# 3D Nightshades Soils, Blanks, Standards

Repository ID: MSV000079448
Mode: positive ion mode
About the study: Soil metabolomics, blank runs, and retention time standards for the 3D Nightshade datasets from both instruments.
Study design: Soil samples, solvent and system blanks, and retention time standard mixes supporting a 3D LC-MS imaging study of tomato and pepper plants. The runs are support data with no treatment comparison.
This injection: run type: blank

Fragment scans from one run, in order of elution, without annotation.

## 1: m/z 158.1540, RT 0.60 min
102.092/26 158.153/100

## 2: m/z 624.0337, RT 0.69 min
227.925/1 247.922/1 248.921/1 274.927/1 287.944/2 289.940/2 311.945/1 331.951/2 351.966/2 353.952/1 373.965/1 393.971/3 411.976/1 413.973/2 415.971/2 455.986/4 457.982/2 475.992/3 477.987/6 540.004/16 541.010/2 558.016/4 559.010/1 622.028/100 624.032/3

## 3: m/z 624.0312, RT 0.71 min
125.990/1 204.971/1 289.941/2 291.938/1 311.945/1 331.951/4 333.947/2 349.962/1 351.962/2 353.955/2 393.969/5 395.964/1 413.976/3 414.958/1 415.973/3 455.985/3 457.982/1 475.990/5 477.988/9 478.990/1 540.004/16 541.010/2 558.016/7 559.023/1 622.029/100 624.033/3

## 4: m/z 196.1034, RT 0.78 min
133.027/17 135.044/15 163.038/100 164.042/13 165.041/5

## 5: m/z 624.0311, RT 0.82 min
125.992/1 245.936/1 289.940/2 290.925/2 329.954/1 331.951/2 351.956/1 373.962/1 393.967/3 395.960/2 413.977/3 415.970/3 455.986/3 457.982/1 475.991/5 477.987/7 478.988/1 496.000/1 540.003/15 541.011/2 558.014/5 622.028/100 624.032/2

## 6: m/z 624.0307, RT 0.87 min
125.989/1 269.935/1 289.940/3 309.950/1 311.945/2 331.952/2 351.956/2 353.954/2 391.972/1 393.970/4 411.979/1 413.972/3 415.972/4 455.986/4 457.981/1 475.991/5 477.987/5 478.992/1 540.004/14 541.006/3 558.016/6 559.019/1 622.029/100 624.033/1

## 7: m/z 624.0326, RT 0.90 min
245.935/1 247.931/1 267.942/1 269.933/1 274.930/1 289.943/2 311.948/1 331.952/2 349.959/1 351.954/2 353.949/1 373.962/1 391.972/2 393.969/5 395.965/1 411.981/1 413.976/3 414.970/1 415.973/2 455.986/4 457.979/2 475.989/6 477.988/8 478.986/1 540.004/16 541.007/2 558.014/8 559.020/1 622.028/100 624.034/3

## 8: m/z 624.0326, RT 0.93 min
227.924/1 229.920/1 248.980/1 269.936/1 289.943/1 311.948/1 331.952/2 349.963/1 351.965/2 353.956/1 393.968/5 413.976/3 415.971/3 455.984/4 457.980/1 475.993/5 477.987/4 540.004/16 541.009/2 558.016/6 622.029/100 624.032/4

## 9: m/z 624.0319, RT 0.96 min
125.992/1 247.930/1 269.932/2 287.946/1 289.943/2 290.925/1 291.938/2 331.954/3 333.947/2 351.957/2 373.962/1 393.969/3 413.976/3 415.971/3 455.986/3 457.979/1 475.992/6 477.988/6 540.005/13 541.005/2 558.014/5 559.022/1 622.028/100 624.032/3

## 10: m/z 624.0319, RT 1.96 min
269.935/2 289.943/2 309.950/1 331.951/2 333.944/1 351.955/3 373.964/2 391.972/2 393.970/4 413.975/3 415.971/3 455.984/3 457.981/1 475.992/5 477.989/6 540.005/15 541.003/3 558.013/6 622.029/100 624.034/3

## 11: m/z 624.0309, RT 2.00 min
269.935/1 289.945/2 290.924/1 331.954/1 351.958/2 352.942/2 353.954/1 393.970/5 413.976/3 414.961/1 415.973/3 455.985/3 457.981/2 475.992/4 477.988/5 540.004/14 541.006/2 558.016/5 559.015/1 622.029/100 624.029/2

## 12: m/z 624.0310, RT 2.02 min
269.934/1 287.943/2 289.943/2 311.948/1 331.954/2 373.962/1 393.968/4 413.975/2 415.972/2 455.984/4 457.979/1 475.991/3 477.986/4 540.004/14 541.007/2 558.012/5 622.029/100 624.031/2

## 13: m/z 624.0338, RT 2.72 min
289.942/2 291.939/1 329.958/1 331.953/2 351.957/2 353.954/1 393.969/3 395.967/1 413.974/3 415.971/2 455.985/3 475.992/3 477.988/7 540.004/16 541.006/2 558.015/6 559.018/2 622.029/100 624.033/2

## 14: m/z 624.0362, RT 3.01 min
125.992/2 269.934/1 290.926/1 309.950/1 331.952/2 351.959/2 393.967/5 413.973/3 415.969/2 455.987/3 475.993/2 477.987/5 540.004/18 541.008/2 558.015/4 622.028/100 624.033/3

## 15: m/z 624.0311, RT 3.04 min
204.969/1 269.938/2 287.946/2 289.943/2 290.924/2 291.935/2 311.944/1 331.954/3 351.955/2 373.963/1 393.968/3 413.974/3 415.974/3 455.986/5 457.986/1 475.990/5 477.989/5 478.986/1 540.005/15 541.005/2 558.017/5 559.016/2 622.029/100 624.034/2

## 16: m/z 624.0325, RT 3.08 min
289.941/2 290.929/1 311.946/1 331.952/3 352.949/1 393.970/4 413.974/2 415.969/3 416.973/1 455.987/2 457.977/2 475.990/3 477.989/6 540.006/14 541.011/2 558.014/5 622.029/100 624.030/3

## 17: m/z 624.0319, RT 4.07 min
289.943/2 329.957/1 331.950/3 349.964/1 351.956/2 353.956/1 371.975/1 373.965/1 393.970/5 413.974/2 415.967/3 455.985/2 457.980/2 475.995/4 477.986/7 478.985/1 540.006/14 541.006/3 558.014/4 559.023/1 622.029/100 624.031/3

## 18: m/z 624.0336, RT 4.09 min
125.992/2 245.936/1 269.936/2 274.931/1 287.947/1 288.927/1 311.944/1 329.958/1 331.954/2 351.958/1 353.954/2 391.974/1 393.968/4 395.964/1 413.977/4 415.971/3 416.962/1 455.984/4 456.988/1 457.983/1 475.993/3 477.986/6 540.004/15 541.008/2 558.015/5 559.021/1 622.029/100 624.033/2

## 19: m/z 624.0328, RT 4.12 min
289.941/1 290.925/1 331.951/4 351.959/2 353.952/1 373.961/1 391.973/2 393.970/7 395.962/1 413.975/1 415.969/3 455.987/3 475.991/4 477.987/8 478.991/1 540.005/13 541.006/3 558.015/6 622.029/100 624.033/4

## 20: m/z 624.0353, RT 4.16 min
289.940/2 331.951/3 333.947/1 351.960/1 353.957/1 373.964/1 393.969/3 413.972/2 415.972/2 455.985/3 457.980/1 475.993/2 477.987/6 540.006/16 541.007/1 542.010/1 558.015/5 622.029/100 624.033/3

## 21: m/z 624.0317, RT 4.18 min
245.934/1 248.920/1 248.978/1 267.937/1 269.937/2 290.923/2 291.936/1 311.945/1 329.954/1 331.952/1 333.946/2 351.957/2 354.929/1 393.969/3 395.964/2 413.977/3 415.969/2 455.984/3 475.994/4 477.988/7 478.989/1 540.006/12 541.007/1 558.016/6 622.029/100 624.033/3

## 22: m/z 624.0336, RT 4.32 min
125.992/1 186.962/1 204.978/1 245.934/1 269.937/1 287.945/2 289.941/2 290.929/2 309.951/1 311.944/1 329.957/1 331.950/4 351.961/2 352.947/1 353.953/1 373.960/1 391.973/1 393.968/5 395.970/2 413.975/3 415.970/3 455.984/4 456.993/1 457.981/2 475.993/4 477.987/7 478.988/1 540.004/20 541.004/2 558.015/5 622.029/100 624.032/2

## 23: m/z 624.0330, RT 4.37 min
125.992/2 247.932/1 269.934/2 289.940/3 290.928/1 331.952/3 333.950/1 351.958/2 373.963/1 393.967/4 411.980/1 413.976/2 415.970/3 455.987/4 457.983/1 475.991/4 477.988/6 478.978/2 494.004/1 540.006/16 541.008/3 558.015/5 622.029/100 624.033/3

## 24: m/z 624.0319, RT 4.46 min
267.939/1 289.943/2 290.927/2 291.934/1 309.952/1 329.956/2 331.952/2 349.964/1 351.955/1 353.955/1 373.958/1 393.969/3 413.975/4 415.968/4 416.955/1 455.987/3 457.985/1 475.991/5 477.988/7 540.005/16 541.010/3 558.018/5 622.028/100 624.033/2

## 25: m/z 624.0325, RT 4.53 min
204.973/1 243.935/1 269.936/1 289.941/1 290.928/1 291.936/1 329.955/2 331.951/1 333.949/1 351.955/2 353.954/1 371.968/1 393.968/5 395.959/1 413.975/3 414.964/1 415.972/3 455.986/3 457.980/1 475.991/3 477.989/5 478.983/1 540.004/16 541.009/2 558.016/6 559.020/1 622.029/100 624.032/3

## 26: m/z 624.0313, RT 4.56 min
168.001/1 287.944/1 329.955/1 331.953/3 351.959/1 353.954/1 393.970/4 395.962/1 413.976/2 415.973/1 455.986/3 457.979/2 475.991/3 477.987/6 540.005/14 541.007/2 558.016/5 622.028/100 624.029/2

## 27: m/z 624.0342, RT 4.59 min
186.962/1 245.931/1 271.933/1 287.946/1 289.943/2 290.923/1 291.940/1 311.947/1 329.954/1 331.952/1 333.947/2 351.958/2 373.959/1 393.966/4 413.974/2 415.971/3 455.985/2 457.983/1 475.993/3 477.988/7 478.989/1 540.005/16 541.006/2 558.015/4 622.029/100 624.033/2

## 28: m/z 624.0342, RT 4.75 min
125.992/1 206.968/1 269.936/2 287.949/1 288.929/1 289.941/1 290.923/1 331.952/3 351.958/1 373.968/1 393.967/4 413.977/3 415.972/2 455.984/3 475.993/4 476.988/1 477.987/5 478.978/1 540.005/17 541.003/3 558.014/6 621.419/5 622.029/100 622.418/2 624.031/3

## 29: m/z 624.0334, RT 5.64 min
125.991/1 227.924/1 269.934/2 287.947/1 289.940/2 290.926/2 309.951/2 311.945/1 331.953/3 333.946/2 351.959/1 373.963/1 393.968/7 394.968/1 413.977/3 415.972/2 455.985/5 457.980/1 475.992/5 477.989/6 540.005/15 541.007/2 558.015/5 559.018/1 622.029/100 624.031/3

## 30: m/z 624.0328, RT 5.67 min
267.942/1 269.934/1 274.932/1 290.929/1 309.946/1 331.953/2 332.933/1 351.961/1 352.943/1 391.975/1 393.971/4 395.963/1 413.974/2 415.971/3 455.987/5 457.983/2 475.992/5 477.990/6 478.991/1 540.006/13 541.009/2 558.015/4 622.029/100 624.033/2
